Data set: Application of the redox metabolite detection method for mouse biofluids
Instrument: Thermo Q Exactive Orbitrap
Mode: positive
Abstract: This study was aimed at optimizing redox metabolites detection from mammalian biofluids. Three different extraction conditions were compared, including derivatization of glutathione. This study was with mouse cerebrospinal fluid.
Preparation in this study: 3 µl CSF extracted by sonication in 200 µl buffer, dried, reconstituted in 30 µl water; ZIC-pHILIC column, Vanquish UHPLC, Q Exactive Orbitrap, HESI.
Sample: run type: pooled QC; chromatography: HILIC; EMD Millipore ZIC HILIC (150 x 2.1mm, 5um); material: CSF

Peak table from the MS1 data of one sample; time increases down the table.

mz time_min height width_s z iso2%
176.989 14.91 1.1e4 15 - -
382.876 14.93 2.0e4 42 - -
166.064 14.93 1.9e4 130 - -
279.179 14.93 1.8e4 9 - -
155.070 14.93 1.4e4 12 - -
165.127 14.93 1.4e4 30 - -
205.143 14.93 1.3e4 38 - -
127.075 14.96 3.8e4 233 - -
314.146 14.96 2.1e4 38 - -
72.081 14.96 1.9e4 14 - -
260.149 14.96 1.9e4 14 - -
212.164 14.96 1.9e4 15 - -
376.900 14.96 1.7e4 12 - -
238.180 14.96 1.6e4 20 - -
144.102 14.96 1.6e4 27 - -
180.087 14.96 1.2e4 18 - -
182.009 14.98 1.7e4 84 - -
275.978 14.98 1.3e4 23 - -
476.393 15.01 1.5e4 15 - -
300.884 15.01 1.4e4 27 - -
217.107 15.03 2.9e4 47 - -
244.190 15.03 1.6e4 26 - -
251.164 15.03 1.5e4 17 - -
202.917 15.03 1.3e4 12 - -
366.874 15.03 9.9e3 11 - -
332.005 15.06 2.6e4 128 - -
290.884 15.06 1.7e4 20 - -
288.195 15.06 1.6e4 20 - -
211.133 15.06 1.5e4 21 - -
118.065 15.06 1.5e4 32 - -
133.065 15.06 1.3e4 23 - -
300.897 15.06 1.2e4 9 - -
247.226 15.08 2.4e4 94 - -
157.170 15.08 1.2e4 9 - -
227.128 15.11 1.8e4 15 - -
532.384 15.11 1.8e4 26 - -
446.120 15.11 1.6e4 9 - -
234.148 15.11 1.6e4 44 - -
217.180 15.11 1.5e4 77 - -
155.081 15.11 1.3e4 12 - -
284.867 15.11 1.1e4 14 - -
539.163 15.13 2.5e4 108 - -
141.066 15.13 1.9e4 14 - -
166.097 15.13 1.5e4 38 - -
177.123 15.13 1.3e4 8 - -
126.066 15.13 1.2e4 17 - -
98.984 15.16 4.1e4 24 - -
252.159 15.16 2.8e4 33 - -
117.102 15.16 2.5e4 85 - -
108.081 15.16 2.3e4 53 - -
193.159 15.16 1.8e4 78 - -
493.350 15.16 1.7e4 11 - -
131.162 15.16 1.7e4 17 - -
400.349 15.16 1.6e4 39 - -
187.097 15.16 1.4e4 8 - -
409.183 15.16 1.3e4 11 - -
223.980 15.16 1.2e4 12 - -
277.957 15.18 1.6e4 23 - -
342.169 15.18 1.5e4 15 - -
202.144 15.18 1.3e4 9 - -
231.159 15.18 1.3e4 18 - -
159.113 15.18 1.2e4 12 - -
270.279 15.18 9.8e3 9 - -
492.404 15.21 2.0e4 91 - -
278.902 15.21 1.7e4 65 - -
137.132 15.21 1.5e4 21 - -
99.055 15.21 1.5e4 18 - -
337.940 15.21 1.5e4 12 - -
170.154 15.21 1.3e4 23 - -
197.117 15.23 1.9e4 72 - -
302.868 15.23 1.8e4 24 - -
164.107 15.23 1.5e4 14 - -
250.050 15.23 1.3e4 17 - -
308.885 15.26 4.4e4 249 - -
240.142 15.26 2.1e4 107 - -
255.231 15.26 1.9e4 12 - -
184.920 15.26 1.7e4 77 - -
112.076 15.26 1.4e4 18 - -
224.185 15.26 1.3e4 8 - -
195.138 15.28 2.0e4 39 - -
116.016 15.28 1.9e4 152 - -
396.915 15.28 1.8e4 9 - -
376.899 15.28 1.4e4 9 - -
83.085 15.28 1.3e4 24 - -
283.225 15.31 1.8e4 27 - -
225.185 15.31 1.4e4 17 - -
154.123 15.31 1.2e4 17 - -
203.955 15.33 5.5e4 296 - -
316.188 15.33 2.1e4 181 - -
139.087 15.33 1.8e4 15 - -
400.349 15.33 1.6e4 26 - -
335.944 15.33 1.5e4 23 - -
200.128 15.33 1.4e4 14 - -
371.100 15.36 1.4e4 17 - -
195.983 15.36 1.3e4 12 - -
620.435 15.36 1.2e4 9 - -
250.891 15.38 3.1e4 84 - -
149.096 15.38 1.5e4 30 - -
359.921 15.38 1.4e4 9 - -
111.080 15.41 1.7e4 24 - -
